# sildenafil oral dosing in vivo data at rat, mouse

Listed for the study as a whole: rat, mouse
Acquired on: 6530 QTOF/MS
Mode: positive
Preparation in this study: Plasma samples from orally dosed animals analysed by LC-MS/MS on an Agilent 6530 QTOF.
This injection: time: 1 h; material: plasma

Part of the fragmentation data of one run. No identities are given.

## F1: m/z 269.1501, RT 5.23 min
strong (>30%): 100.9307 105.0620 107.0465 109.0641 112.0352 113.9593 114.0502 114.9525 116.0708 118.0783 120.9652 123.0520 123.0771 124.9114 130.0749 131.0905 132.8971 138.9581 139.0756 139.1019 142.9397 151.0491 152.9011 154.9040 162.1052 214.1081
medium (5-30%): 108.9560 111.0433 116.9903 119.0825 121.1043 149.1362 150.9981 174.0167 183.0682 242.1264

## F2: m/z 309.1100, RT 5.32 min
strong (>30%): 108.0729 110.0679 110.0872 122.0941 123.0819 130.0658 134.8928 168.8672 176.1111 196.1518 197.1307 211.1117
medium (5-30%): 101.9659 104.0567 111.0753 113.0128 113.9387 121.0999 122.1316 124.0714 125.9884 127.8822 129.9340 130.9711 130.9982 134.9721 151.8958 154.0385 167.0511 176.9332 178.0710 186.1175 211.2067 217.1362 228.0537 253.1353

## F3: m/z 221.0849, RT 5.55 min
strong (>30%): 103.0530 107.0487 119.0492 120.0624 135.0403 160.1138
medium (5-30%): 100.9251 101.0159 102.0435 102.9845 105.0685 107.0878 114.9984 115.0515 118.0418 119.1272 120.9692 121.0786 122.0641 123.0552 123.0819 129.0721 129.8950 130.9920 134.0879 140.0498 145.0822 146.0952 147.0931 151.0488 164.0354 172.1023 176.0172 191.1184 193.0695 194.0454

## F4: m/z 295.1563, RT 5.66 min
strong (>30%): 105.0178 109.0950 113.9747 114.9750 115.9493 118.9210 119.0041 122.1006 123.0710 123.0992 123.9271 124.9647 124.9920 125.1067 127.0064 134.9934 136.9268 138.9121 138.9559 139.0105 154.9167 155.0899 155.1269 159.0996 160.9384 162.1308 162.1548 162.9801 165.9091 168.1212 170.8846 176.0701 189.0089 200.9176 206.0589
medium (5-30%): 178.9325

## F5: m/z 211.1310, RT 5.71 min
strong (>30%): 101.0541 105.0351 105.0736 106.9610 107.0844 108.0922 108.1204 117.0541 120.9555 122.0637 123.0499 124.0808 130.0775 131.0460 131.9316 157.0809 165.9971 167.0657
medium (5-30%): 105.1087 116.9877 122.1000 123.0800 123.9680 124.1035 127.0526 128.0726 129.0437 131.9908 132.9308 134.1109 152.2015 153.0484 157.0385 157.1024 171.9567 204.1288

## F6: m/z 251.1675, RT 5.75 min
strong (>30%): 100.9282 103.0010 105.0323 105.0660 106.0238 107.9638 108.0422 116.9908 121.0690 124.0718 127.0000 134.0942 134.8942 135.0757 145.0116 145.0652 149.0867 150.9639 152.9027 162.1268
medium (5-30%): 105.9673 107.0403 107.0897 111.0231 111.9717 115.9964 117.0625 117.0837 122.0914 129.0742 130.0774 133.0924 137.0540 140.9371 209.9862 218.8141

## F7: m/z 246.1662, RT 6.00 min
strong (>30%): 100.9290 100.9505 105.0712 107.0821 109.0635 119.0890 125.0518 127.0544 133.0584 134.0952 135.0838 144.9152
medium (5-30%): 101.9681 110.9980 111.0346 113.9576 115.9644 118.0823 120.0922 123.0142 124.9525 125.9605 131.0774 134.1451 134.9546 135.0331 136.9828 140.9528 142.9189 144.9500 152.8934 176.1029 177.1764 188.8636 191.0733 202.0656

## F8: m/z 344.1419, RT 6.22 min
strong (>30%): 107.0505 110.0686 124.0805 174.9510 225.0916 249.0798
medium (5-30%): 107.0839 109.0672 109.0955 111.0816 118.0849 123.0530 128.0729 129.1022 130.9595 136.0671 136.9284 147.0787 153.0232 155.0050 163.0757 163.0975 165.0359 167.0591 180.8671 182.0707 194.0255 207.0683 211.1367 217.0755 225.1355 226.8494 227.8611 240.9146 249.8321 287.1250

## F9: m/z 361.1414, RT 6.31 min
strong (>30%): 128.8733 199.0777 199.1185 200.0945 213.1055 227.1178 256.1106
medium (5-30%): 121.0230 123.0504 130.9784 137.0299 139.0716 158.9912 163.0990 170.0751 175.1091 179.8168 182.0944 183.0896 184.0948 185.1065 198.1313 201.1001 211.0799 224.0773 239.0878 241.0909 242.1037 245.8283 253.0948 255.1134 260.1146 271.1187 284.1058 290.1036 326.9716

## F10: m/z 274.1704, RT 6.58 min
strong (>30%): 109.0668 109.1072 111.0714 113.9751 119.0835 148.9110 149.0938 172.9496 174.9468 261.3033
medium (5-30%): 101.0603 105.0688 107.0487 107.0827 110.0427 111.1116 114.9500 118.9390 119.1417 120.9482 122.1069 126.0963 129.8788 132.0838 134.8825 138.9578 145.1093 146.9616 151.1054 167.0674 171.9704 172.8562 173.9538 175.0973 178.9532 181.0812

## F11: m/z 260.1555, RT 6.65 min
strong (>30%): 105.0738 106.0612 106.9436 108.0851 109.0621 109.0911 112.9658 114.9522 115.0522 117.0689 119.0134 121.0998 123.0793 128.0621 133.1006 136.9240 146.9653 148.0737 167.0859
medium (5-30%): 107.0351 107.0918 109.1344 114.9824 116.0470 116.9764 117.1015 119.1053 121.0626 129.0715 129.1208 132.9117 143.0836 149.0578 174.9645 175.9364 243.0594

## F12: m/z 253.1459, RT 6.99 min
strong (>30%): 105.0718 107.0855 109.0623 110.9871 111.0461 111.0834 118.9214 119.0066 119.0832 123.0875 128.0627 129.0754 132.0755 138.9727 141.0949 142.9653 143.0836 144.9553 145.0908 146.9993 149.9616 152.8956 172.9537 196.0673
medium (5-30%): 108.0678 112.9832 114.9572 116.9985 119.9892 120.9813 135.0701 139.0430 142.0797 162.8796 178.8647 211.0621

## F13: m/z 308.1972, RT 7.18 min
strong (>30%): 132.9092 153.0252 196.1300
medium (5-30%): 112.9690 114.9903 116.9766 119.0935 120.0780 123.0410 123.0821 127.9773 128.0602 130.0609 132.9487 134.0432 134.1012 135.0519 136.0731 145.0482 147.1060 152.8993 153.0883 159.1134 160.0444 160.9589 162.0914 168.1351 170.0299 175.1285 181.0098 188.9011 196.2025 209.1033 213.0750 218.1179 265.1036

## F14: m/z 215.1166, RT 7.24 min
strong (>30%): 100.9325 103.0527 105.0691 106.0574 106.9472 109.0950 112.0827 115.0566 117.0747 120.9507 121.0367 122.9445 123.0693 130.0642 133.9256 134.1005 140.9569 141.0453 157.0893 184.0605
medium (5-30%): 100.0189 106.1214 108.9041 109.1174 112.1353 119.1524 120.9889 124.1273 126.0034 126.8917 128.0212 137.8212 138.9825 142.0828 157.1206 167.0619

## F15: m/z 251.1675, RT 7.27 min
strong (>30%): 100.9487 102.9745 105.0711 109.9219 111.0753 115.0521 116.9947 117.0676 132.0932 134.8961 153.0600 154.0605
medium (5-30%): 103.0193 103.0537 105.0926 106.0679 107.0843 109.0798 109.1070 110.9589 117.1201 118.9192 122.0887 129.0777 130.0691 133.0578 135.0841 137.0981 143.0900 145.0811 152.9021 157.0404 159.1155 160.0913 165.0556 173.0290

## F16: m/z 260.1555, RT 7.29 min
strong (>30%): 100.0707 105.0650 105.9547 111.0434 113.0123 113.9554 114.9499 114.9749 117.0737 118.9243 119.0000 119.0833 121.0576 121.0982 123.0774 125.0966 134.0924 141.0936 204.1035 230.0537
medium (5-30%): 103.0562 107.0474 109.0640 110.9925 111.0753 116.9420 119.1097 123.9619 125.0547 136.9222 142.0029 154.9632 156.0032 170.0339 179.0634 188.1022

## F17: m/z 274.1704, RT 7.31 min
strong (>30%): 100.9647 101.0534 105.0711 108.0800 109.0612 109.0985 111.0440 111.0761 112.9639 113.0533 115.0657 119.0812 119.1044 123.1087 125.0255 128.9119 130.0603 133.1040 137.0550 137.0974 138.9100 139.0771 144.9574 146.9493 148.9072 149.9146 155.1030 171.9652 172.9551 174.9614
medium (5-30%): 100.9326 101.1313 121.0881 132.0801 173.9553 176.0653

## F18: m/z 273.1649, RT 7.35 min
strong (>30%): 101.0596 102.0629 105.0690 107.0446 107.0843 110.0693 111.0385 113.0580 115.9511 116.9748 119.0808 122.9475 123.0784 123.1282 128.0567 128.9947 129.0640 130.0600 131.0848 132.8976 133.1022 135.0881 139.0750 140.9584 144.9562 145.0847 146.8917 148.9131 151.1084 152.9018 164.8714 171.9451 172.9532 173.9571 214.0994 232.0924

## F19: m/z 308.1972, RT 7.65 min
strong (>30%): 130.9202 133.0629 135.0452 136.9163 138.0888 139.0336 196.1318
medium (5-30%): 100.9284 100.9621 110.0447 110.0741 113.9819 119.0877 123.0533 124.0756 125.0541 125.1035 127.8845 128.0670 128.0860 130.0583 130.0827 132.8846 132.9400 133.0908 134.1028 135.9967 144.9696 146.9114 147.0837 167.0315 173.0071 196.1760 202.0976 237.1039 265.1529

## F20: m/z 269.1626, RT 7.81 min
strong (>30%): 100.9336 105.0667 107.0839 109.0972 120.9557 133.0964
medium (5-30%): 100.1198 103.9964 107.0565 109.0600 111.0397 113.0210 116.9979 118.9987 121.1012 121.8956 122.9443 122.9664 123.0427 123.1264 130.0754 136.0816 137.9648 138.9557 140.8942 140.9578 141.0678 142.0730 142.9854 147.1087 161.9722 165.0707 178.0620 183.0376 188.0561 202.0167

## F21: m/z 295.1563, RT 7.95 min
strong (>30%): 100.1179 105.0669 111.0483 111.0860 114.9717 119.0913 120.9715 123.0587 123.0847 136.0597 142.0781 146.0597 149.0177 150.9014 152.9237 154.9752 155.8733 172.9345 179.0621 186.9400 189.0836 202.9056 211.1238 241.0773
medium (5-30%): 105.0974 112.0747 116.9905 139.0471 142.1015 144.0267 151.0545 174.9967 193.1334 200.0632 203.0902 238.1042

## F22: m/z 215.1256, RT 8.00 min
strong (>30%): 100.9325 107.0808 109.0779 109.1031 114.0362 118.9212 119.0080 119.0806 120.9543 127.0340 127.8650 133.9252 140.9454 141.0492 145.0917 159.9025 173.1115 174.0963
medium (5-30%): 100.9717 107.0326 107.1099 112.8945 117.0728 121.0472 127.8926 128.0143 131.0324 140.0413 141.1882 143.8945 155.0626 159.9380 172.9599 184.0932 188.1207 213.2495

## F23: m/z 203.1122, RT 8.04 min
strong (>30%): 100.9302 103.0516 103.0899 105.0718 107.0730 115.0517 121.0613 122.0590 128.8870 139.9469 141.0797 142.0687 145.0831
medium (5-30%): 100.0474 101.9791 103.0292 104.9622 104.9809 105.1096 107.1041 109.0604 114.0314 115.0811 116.0651 118.0834 118.1067 121.1047 122.0771 128.9575 129.0677 131.0768 133.0886 145.0301 146.0838 147.1091 148.8527

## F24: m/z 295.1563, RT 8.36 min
strong (>30%): 105.0361 109.0741 110.0992 112.0986 116.9944 119.0677 120.9961 121.0331 121.1031 123.0849 129.0141 129.0598 134.8899 135.0025 135.0291 135.0757 136.0818 136.9263 138.0978 139.0704 143.0839 144.9214 151.0532 152.9050 155.0895 161.0817 162.0788 165.0651 169.9524 175.0936 176.0700 176.1046 178.0221 178.0624 204.9098 206.8079

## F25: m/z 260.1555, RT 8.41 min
strong (>30%): 100.9316 105.0690 107.0451 107.0933 109.0633 109.0997 114.9859 121.0952 123.0777 131.0842 165.0844 174.1254
medium (5-30%): 100.9669 101.9874 106.9467 110.9108 114.9482 115.0712 122.9362 124.0814 128.0620 133.0952 135.0653 135.8619 136.9155 137.0577 140.9563 146.9574 147.0729 147.1031 155.0833 161.0908 165.1101 175.0356 179.9083 184.0856

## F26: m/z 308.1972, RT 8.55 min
strong (>30%): 123.0803 136.9175 196.1320 197.1370
medium (5-30%): 107.0872 112.9896 113.9637 118.9170 119.0473 121.1165 125.0997 125.9526 128.9527 129.0710 133.9189 136.0663 137.0628 137.1018 140.1314 142.0744 146.1035 146.8445 147.0895 148.9048 154.9018 156.0914 156.9140 158.8998 168.1341 170.0971 176.0386 180.9176 182.1237 182.9036 182.9364 228.9723

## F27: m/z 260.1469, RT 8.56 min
strong (>30%): 100.9342 105.0742 107.0867 109.0642 109.0953 111.0480 121.0638 121.0987 123.0768 123.1039 131.0708 139.0736
medium (5-30%): 107.0472 107.1191 108.0864 108.9145 109.1299 113.9766 114.9437 114.9795 116.0638 116.9244 117.0433 120.0946 131.9271 136.9108 137.0953 145.0247 146.0944 146.9721 151.0709 160.0652 160.1210 162.9061 176.9574 177.0605

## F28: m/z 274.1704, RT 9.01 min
strong (>30%): 100.9663 105.0692 107.0506 107.0835 109.0583 111.0415 111.0806 112.9863 113.0551 122.9587 128.0458 135.0725 135.0972 137.0879 140.9546 144.9539 145.0901 146.9541 172.9485 174.9489
medium (5-30%): 100.9332 106.9451 112.9647 113.0869 117.0661 121.8849 122.1064 123.1109 127.9577 129.0687 134.1071 144.9150 148.9080 151.0988 171.9653 181.8604

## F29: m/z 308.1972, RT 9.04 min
strong (>30%): 135.0741 196.1375
medium (5-30%): 100.0718 101.0603 106.0623 109.0471 110.0583 111.0724 112.9672 112.9969 113.0955 116.9789 117.0625 121.0595 122.0576 125.1097 133.8334 135.0316 135.1105 136.0482 137.9732 151.0268 164.8720 171.0338 177.0922 185.9882 194.8371 197.1327 200.9370 211.0849 211.1460 211.1709 215.0603 218.0619 228.0129 229.1266

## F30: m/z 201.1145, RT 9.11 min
strong (>30%): 100.9385 101.0368 101.9444 103.0605 104.0692 105.0694 107.0511 108.0425 116.9823 117.0710 118.0679 119.0908 123.1154 128.0605 128.0787 134.8978 146.0981 160.1055 170.0956 171.1078
medium (5-30%): 101.0679 106.0603 110.8603 114.9720 119.0395 120.0407 121.9623 122.1240 124.9707 132.0566 133.0958 144.0802 146.0650 170.1352 171.1668 172.1100

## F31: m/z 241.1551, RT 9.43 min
strong (>30%): 100.9283 104.9575 105.0721 110.0919 123.0792
medium (5-30%): 100.9714 101.9519 103.0402 107.0747 111.0975 112.9561 112.9971 113.9722 114.9864 115.9780 118.0111 120.9531 122.0717 122.9415 129.0685 131.0861 134.0638 135.8732 138.9595 139.0761 140.0758 153.8880 156.1121 159.8835 163.1118 166.1008 167.0743 170.0590 180.1100 195.1628 196.0282

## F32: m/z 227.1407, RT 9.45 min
strong (>30%): 100.9289 100.9577 105.0707 109.0663
medium (5-30%): 100.0790 100.9906 102.9761 106.0617 107.0491 107.0835 108.0511 109.0995 109.1311 111.0366 111.0818 116.0938 118.0312 120.9605 123.0772 123.8920 133.0903 133.1270 134.8956 135.0772 139.0418 139.0813 142.0277 154.0621 155.0797 159.0469 163.9420 164.9003 194.8277 201.0936
weak (<5%): 101.0442 122.1003

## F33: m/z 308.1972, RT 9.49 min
strong (>30%): 105.0671 105.0879 106.0302 107.0487 107.0874 109.0722 109.9856 110.0318 116.9926 119.0904 122.0914 122.9864 123.0743 131.0786 132.9367 138.0853 146.0634 146.0893 152.9287 153.0920 160.0577 160.1149 161.9041 164.9156 172.1151 178.8675 181.0232 191.1338 196.1324 197.1385 269.2776
medium (5-30%): 144.9060 164.8643 167.0840 174.0667 188.9841

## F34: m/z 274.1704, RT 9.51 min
strong (>30%): 100.9454 101.0569 112.9717 121.0608 121.0964 123.0799 144.9628 172.9532
medium (5-30%): 105.0672 107.0926 108.9797 109.0623 110.0600 111.0758 112.0109 113.0579 113.1028 113.9372 118.9699 120.0865 122.9409 123.1142 129.0054 130.0706 134.8918 136.9510 139.0713 140.9397 140.9785 148.9087 151.0555 171.9779 172.1108 174.9584 198.1243 200.1415

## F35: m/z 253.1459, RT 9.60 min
strong (>30%): 105.0682 109.0650 117.0627 119.0819 121.1130 123.0749 135.0744 143.0677 160.0886
medium (5-30%): 102.0329 108.0608 108.9790 111.0521 116.9958 118.9192 118.9821 119.0073 122.0674 124.0881 125.0555 125.8692 127.8991 130.9043 130.9323 130.9506 131.0796 132.0526 132.9096 143.0880 146.9754 149.0523 153.0636 155.0427 164.1411 171.9745 193.0871

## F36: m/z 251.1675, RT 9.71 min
strong (>30%): 100.9300 105.0288 105.0667 107.0848 110.9889 111.0582 112.9660 116.9794 117.0722 118.0667 119.0833 120.9453 121.0550 121.0784 123.0770 146.0580 149.0892 164.0995
medium (5-30%): 105.1007 109.0634 109.0969 115.0545 116.0648 117.0051 120.0869 125.0548 129.0145 130.8914 133.0579 134.8843 135.1078 152.9018 160.1014 180.0525 184.0780 195.0542

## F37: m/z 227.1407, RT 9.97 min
strong (>30%): 100.9380 105.0673 107.0488 109.0606 120.9635 123.0798 134.8893 135.0725 157.0552
medium (5-30%): 105.0998 107.0807 110.9938 111.0365 111.0774 111.0999 118.9122 119.0732 121.0594 122.9427 126.0609 126.0809 129.0607 129.0888 132.0841 136.0738 136.8874 137.9628 139.0524 140.9572 142.0348 142.0770 144.9876 145.0540 146.0263 157.0937 184.1151

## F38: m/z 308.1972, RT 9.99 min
strong (>30%): 196.1300 197.1359
medium (5-30%): 106.0636 108.9639 109.0481 109.0708 110.9898 114.9477 115.0093 116.9171 116.9813 120.8737 120.9086 123.0812 125.1354 130.0202 130.9208 130.9890 135.0720 147.0968 147.1257 148.9086 150.8777 156.1053 159.1118 168.1431 175.0904 176.9504 178.8712 178.8922 188.9198 196.2122 198.1374 198.8277 202.9410 210.0861

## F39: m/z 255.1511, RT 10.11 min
strong (>30%): 100.9319 105.0723 108.0732 109.0664 111.0426 117.0666 118.9168 119.9750 120.9493 123.0834 124.0787 131.0761 132.9055 135.9924 171.9628 172.9555
medium (5-30%): 100.9568 102.0396 108.9988 109.0999 118.9925 121.0257 121.9500 123.1112 130.0725 130.9122 131.0453 132.0333 133.0554 136.0802 136.9974 144.9564 147.0777 161.0644 165.0697 192.1267

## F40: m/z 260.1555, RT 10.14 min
strong (>30%): 100.9305 107.0831 109.0633 109.0949 113.0575 113.9675 114.9454 114.9690 119.0808 120.9489 121.0676 123.0816 124.0820 133.0920 137.0936 140.9483 156.0783 181.0962 228.1668
medium (5-30%): 105.0776 111.0850 113.9368 114.0088 115.0394 115.9881 118.9175 125.0592 128.9487 137.9938 138.9153 138.9487 146.9564 156.8561 167.0651 179.0511 217.0585
